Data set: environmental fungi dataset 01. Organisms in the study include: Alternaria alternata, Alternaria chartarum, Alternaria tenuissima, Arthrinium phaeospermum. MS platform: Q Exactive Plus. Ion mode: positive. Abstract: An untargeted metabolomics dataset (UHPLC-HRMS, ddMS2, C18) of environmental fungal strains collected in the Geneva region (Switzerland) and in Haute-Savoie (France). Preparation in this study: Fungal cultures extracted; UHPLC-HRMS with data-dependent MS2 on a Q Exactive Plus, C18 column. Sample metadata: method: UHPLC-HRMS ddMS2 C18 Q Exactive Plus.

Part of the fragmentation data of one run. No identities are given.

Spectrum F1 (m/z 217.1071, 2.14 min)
217.1071;1.00  199.0966;0.10  175.0865;0.05  173.0809;0.95  158.0602;0.02  157.0760;0.03  155.0702;0.83  130.0653;0.02  129.0547;0.15  127.0755;0.06  118.0654;0.02  113.0600;0.05  111.0444;0.65  101.0602;0.15  100.0399;0.07  89.0603;0.16  89.0238;0.03  87.0445;0.02  85.0653;0.02  83.0498;0.32  59.0498;0.02  55.0551;0.15

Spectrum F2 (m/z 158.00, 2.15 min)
158.0032;0.03  139.0182;0.06  125.0027;1.00  106.9923;0.27  97.0081;0.47  78.9977;0.16

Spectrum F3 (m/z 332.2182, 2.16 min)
332.2174;0.17  314.2082;0.03  219.1340;0.24  201.1234;0.72  173.1285;0.77  132.1020;0.11  128.1069;0.05  87.0559;0.07  86.0970;1.00  72.0814;0.03  70.0659;0.03  69.0707;0.05  60.0452;0.16

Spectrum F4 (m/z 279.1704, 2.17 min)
279.1701;0.17  261.0757;0.02  233.1643;0.02  191.0701;0.03  166.0862;0.12  149.0233;0.05  120.0810;0.65  103.0546;0.02  86.0970;1.00

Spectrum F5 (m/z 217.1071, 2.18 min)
217.1069;1.00  199.0968;0.10  175.0865;0.02  173.0808;0.93  173.0131;0.02  155.0702;0.84  129.0548;0.21  127.0755;0.05  113.0598;0.05  111.0444;0.62  101.0601;0.16  100.0398;0.04  99.0445;0.02  89.0602;0.17  89.0239;0.03  87.0447;0.03  85.0653;0.03  83.0498;0.33  59.0499;0.02  55.0551;0.17

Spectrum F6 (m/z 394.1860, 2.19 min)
394.1862;1.00  263.1391;0.02  202.1441;0.02  193.0494;0.04  184.1333;0.73  167.0341;0.04  166.1227;0.02  165.0548;0.11  142.0863;0.10  136.0762;0.03  124.0759;0.07  123.0443;0.07  120.0809;0.02  112.0762;0.06  98.0969;0.16  98.0606;0.04  96.0812;0.04  87.0446;0.16  86.0969;0.04  86.0607;0.07  84.0812;0.02  81.0706;0.08  79.0550;0.02  72.0814;0.02  70.0659;0.03  69.0343;0.04  65.9803;0.02  56.0503;0.03  55.0550;0.02

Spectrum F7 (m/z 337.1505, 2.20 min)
337.1504;1.00  319.1399;0.44  276.1345;0.05  173.1279;0.02  154.0246;0.17  153.0407;0.61  149.0960;0.02  144.1013;0.01  136.0142;0.09  128.0456;0.02  121.1014;0.09  110.0352;0.12  107.0856;0.02  93.0704;0.08  91.0548;0.02  87.1000;0.02  86.0970;0.13  84.0448;0.02  83.0498;0.01  81.0702;0.02  79.0550;0.09  70.0658;0.12  69.0706;0.02  67.0548;0.05

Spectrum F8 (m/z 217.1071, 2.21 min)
217.1070;0.94  199.0965;0.13  173.0808;1.00  155.0702;0.85  129.0548;0.20  127.0755;0.07  113.0601;0.06  111.0444;0.60  101.0602;0.16  99.0446;0.03  89.0603;0.17  89.0237;0.03  87.0446;0.02  85.0652;0.03  83.0498;0.33  70.0658;0.02  59.0499;0.02  55.0551;0.18

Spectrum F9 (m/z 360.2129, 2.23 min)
360.2161;0.10  342.2019;0.04  245.1282;0.04  229.1183;0.67  213.1225;0.06  201.1233;1.00  183.1130;0.08  156.1017;0.08  141.1023;0.08  138.0912;0.04  132.1018;0.09  120.0812;0.04  116.0707;0.04  100.0396;0.05  96.0811;0.03  88.0397;0.08  86.0970;0.69  73.0289;0.04  72.0814;0.04  70.0659;0.16

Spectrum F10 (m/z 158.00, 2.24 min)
158.0027;0.02  148.0185;0.02  139.0182;0.05  125.0027;1.00  106.9923;0.28  97.0081;0.47  78.9977;0.15

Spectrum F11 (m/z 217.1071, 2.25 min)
217.1070;1.00  199.0963;0.11  189.0543;0.03  173.0808;0.99  173.0134;0.05  155.0702;0.84  130.0322;0.03  129.0547;0.18  127.0755;0.04  113.0601;0.04  111.0444;0.62  101.0602;0.21  98.0604;0.03  89.0602;0.17  89.0239;0.04  87.0445;0.03  85.0653;0.03  83.0497;0.35  66.0761;0.05  59.0499;0.03  55.0551;0.17

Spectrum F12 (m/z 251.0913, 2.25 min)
251.0888;0.11  233.0807;0.41  193.0490;0.11  191.0702;1.00  167.0704;0.02  151.0390;0.43  135.0806;0.07  85.0290;0.08  59.0500;0.08

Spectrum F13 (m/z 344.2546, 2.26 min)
344.2543;0.11  231.1704;0.08  227.1754;0.06  213.1596;0.57  199.1804;0.06  185.1647;0.47  132.1020;0.02  86.0970;1.00  72.0815;0.42  70.0658;0.03  69.0705;0.05  55.0550;0.03

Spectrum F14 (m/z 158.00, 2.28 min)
158.0026;0.02  148.0185;0.02  139.0182;0.05  125.0027;1.00  106.9923;0.28  97.0081;0.49  78.9977;0.16

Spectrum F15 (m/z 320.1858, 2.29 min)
320.1855;1.00  303.1588;0.18  285.1484;0.05  267.1386;0.04  257.1532;0.01  249.1266;0.01  201.0908;0.01  199.0750;0.02  189.0905;0.01  175.0752;0.20  173.0596;0.13  164.0707;0.01  163.0755;0.02  161.0596;0.22  158.1175;0.02  157.0648;0.04  149.0595;0.05  147.0435;0.02  146.0600;0.01  145.0649;0.02  137.0596;0.02  136.0620;0.03  131.0491;0.02  129.0700;0.05  123.0804;0.01  123.0443;0.06  115.0545;0.02  109.1016;0.01  105.0703;0.02  95.0860;0.08  93.0707;0.01  91.0547;0.02  81.0705;0.04  70.0658;0.02  67.0551;0.03  55.0551;0.03

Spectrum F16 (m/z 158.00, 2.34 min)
158.0028;0.02  139.0182;0.04  125.0027;1.00  106.9923;0.28  97.0081;0.51  78.9977;0.17

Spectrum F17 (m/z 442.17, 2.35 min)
442.1719;0.81  291.1226;0.04  195.0288;0.14  167.0338;0.23  153.0406;0.10  152.0567;1.00  135.0301;0.03  128.0456;0.02  123.0442;0.02  110.0352;0.03  99.0809;0.03  95.0862;0.03  81.0706;0.07  79.0547;0.02  55.0551;0.03

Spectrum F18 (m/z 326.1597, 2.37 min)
309.1336;0.61  291.1246;0.08  253.9062;0.02  211.0594;0.04  195.0286;0.17  193.0497;0.11  169.0495;0.49  167.0339;0.29  165.0544;0.04  159.1018;0.12  151.0391;0.05  141.0912;0.29  136.0626;0.02  123.0808;0.08  123.0441;0.29  116.0709;0.03  99.0810;1.00  95.0859;0.07  86.0970;0.08  81.0705;0.53  79.0550;0.04  70.0658;0.12  55.0550;0.04  52.9300;0.02

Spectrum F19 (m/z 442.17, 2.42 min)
442.1723;1.00  291.1223;0.03  195.0290;0.22  167.0340;0.45  153.0406;0.10  152.0568;0.87  135.0298;0.04  123.0806;0.03  123.0442;0.02  121.0284;0.03  111.0442;0.03  110.0351;0.03  99.0808;0.04  97.1016;0.04  81.0706;0.09  55.0551;0.06

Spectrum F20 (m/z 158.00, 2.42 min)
158.0030;0.02  139.0184;0.04  125.0028;1.00  106.9924;0.28  97.0082;0.49  78.9977;0.16

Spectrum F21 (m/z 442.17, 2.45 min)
442.1723;1.00  291.1230;0.03  195.0291;0.25  167.0340;0.36  153.0409;0.08  152.0568;0.79  135.0302;0.03  123.0444;0.02  121.0288;0.03  111.0444;0.02  110.0353;0.03  99.0810;0.04  97.1017;0.03  95.0861;0.03  81.0707;0.08  55.0552;0.05

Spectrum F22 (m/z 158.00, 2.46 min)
158.0031;0.03  148.0182;0.02  139.0183;0.04  125.0028;1.00  106.9924;0.29  97.0082;0.48  78.9977;0.15

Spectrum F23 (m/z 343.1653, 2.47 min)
343.1638;0.06  251.1272;0.02  190.0863;0.08  162.0914;0.25  154.0863;0.87  137.0598;1.00  120.0811;0.82  119.0494;0.06  91.0547;0.12

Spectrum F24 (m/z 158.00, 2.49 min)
158.0029;0.02  148.0184;0.02  139.0180;0.05  125.0027;1.00  121.0076;0.02  111.0237;0.02  106.9924;0.27  97.0081;0.48  78.9977;0.15

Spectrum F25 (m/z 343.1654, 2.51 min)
343.1664;0.07  190.0863;0.07  162.0913;0.26  154.0862;0.89  137.0597;1.00  120.0810;0.81  119.0491;0.08  91.0544;0.09  66.0340;0.02  66.0305;0.02

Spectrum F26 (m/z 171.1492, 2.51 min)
171.1492;1.00  148.0186;0.06  144.9660;0.04  130.0082;0.01  126.9555;0.03  125.0963;0.01  97.0080;0.04  94.0613;0.01  93.0582;0.01  89.0715;0.63  88.9529;0.01  83.0862;0.14  72.0451;0.54  69.0705;0.03  55.0551;0.10  53.9398;0.01

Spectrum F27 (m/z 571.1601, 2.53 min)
571.1591;0.08  286.0835;1.00  271.0600;0.26  243.0652;0.25

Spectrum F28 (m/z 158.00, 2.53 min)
158.0029;0.03  148.0185;0.02  139.0182;0.05  125.0027;1.00  106.9924;0.27  97.0081;0.48  78.9977;0.15

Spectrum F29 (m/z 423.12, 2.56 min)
423.1210;0.51  405.1133;0.04  349.3451;0.02  348.0899;0.31  330.0787;0.02  309.1663;0.02  286.7785;0.02  279.0657;0.02  277.0526;1.00  259.2461;0.02  249.0579;0.73  247.0974;0.13  237.0578;0.14  235.0426;0.36  231.0469;0.21  229.0853;0.03  223.2395;0.02  213.1680;0.25  212.1640;0.13  207.0475;0.18  204.0790;0.03  177.0325;0.19  165.0549;0.02  131.0459;0.03  112.0394;0.02  86.0970;0.04  85.0402;0.14  83.0611;0.02  81.0707;0.02  70.0659;0.03  55.0550;0.03

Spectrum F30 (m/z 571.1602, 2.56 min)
571.1596;0.09  286.0835;1.00  271.0600;0.23  243.0652;0.25

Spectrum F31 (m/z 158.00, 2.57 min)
158.0028;0.03  148.0185;0.02  139.0182;0.05  125.0027;1.00  106.9924;0.28  97.0081;0.50  78.9977;0.15

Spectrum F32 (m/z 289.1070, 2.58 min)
289.1069;1.00  271.0963;0.32  256.0732;0.06  247.0964;0.42  243.1017;0.11  241.0494;0.01  232.0723;0.01  229.0860;0.05  228.0783;0.07  225.0911;0.01  215.1066;0.01  214.0618;0.02  213.0551;0.02  211.0755;0.03  205.0857;0.05  204.0783;0.02  201.0907;0.02  197.0595;0.03  190.0621;0.04  183.0806;0.03  169.0647;0.01  155.0856;0.02  66.0288;0.01

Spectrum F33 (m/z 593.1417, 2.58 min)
593.1416;1.00  438.0575;0.03  398.8337;0.02  380.2309;0.02  308.0650;0.83  86.0969;0.03  72.0815;0.03  70.0659;0.10  61.0680;0.02

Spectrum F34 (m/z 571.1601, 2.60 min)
571.1596;0.10  286.0834;1.00  271.0601;0.25  243.0650;0.27

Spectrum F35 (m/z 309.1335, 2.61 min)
291.1224;0.12  273.1112;0.05  263.0924;0.02  199.0870;0.03  195.0287;0.09  193.0500;0.10  169.0500;0.22  167.0340;0.22  165.0544;0.05  159.1016;0.08  151.0389;0.05  141.0912;0.14  123.0806;0.08  123.0441;0.33  121.0288;0.03  117.0911;0.02  99.0809;1.00  95.0860;0.08  81.0705;0.66  79.0547;0.05  59.0499;0.06  55.0550;0.08

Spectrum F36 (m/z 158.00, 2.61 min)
158.0028;0.03  148.0185;0.02  139.0182;0.05  125.0026;1.00  106.9923;0.27  97.0081;0.50  78.9977;0.15

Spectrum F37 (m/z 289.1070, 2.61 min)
289.1068;1.00  271.0962;0.30  256.0725;0.04  247.0963;0.46  243.1015;0.11  241.0490;0.01  232.0729;0.02  229.0860;0.05  228.0777;0.05  225.0911;0.01  214.0626;0.02  213.0545;0.03  211.0749;0.03  205.0861;0.06  204.0781;0.02  201.0906;0.02  197.0601;0.02  190.0623;0.03  183.0807;0.02  169.0647;0.01  155.0855;0.02

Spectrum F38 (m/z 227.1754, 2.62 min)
227.1752;0.78  199.1805;0.19  182.1541;0.17  154.1590;0.19  123.0805;0.02  114.0916;0.09  86.0970;1.00  81.0704;0.04  72.0450;0.06  69.0706;0.10

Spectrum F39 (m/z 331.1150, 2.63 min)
331.1144;1.00  316.0197;0.06  314.2130;0.01  303.1190;0.01  288.0267;0.05  285.1206;0.02  285.0396;0.02  257.0428;0.01  232.0358;0.01  229.0459;0.01  214.0228;0.01  191.0314;0.01  183.0436;0.01  161.1745;0.01  105.1359;0.01

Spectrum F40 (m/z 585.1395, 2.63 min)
585.1371;0.09  363.1334;0.12  300.0635;0.07  286.0835;1.00  271.0598;0.26  257.0446;0.02  243.0648;0.24  227.0821;0.02
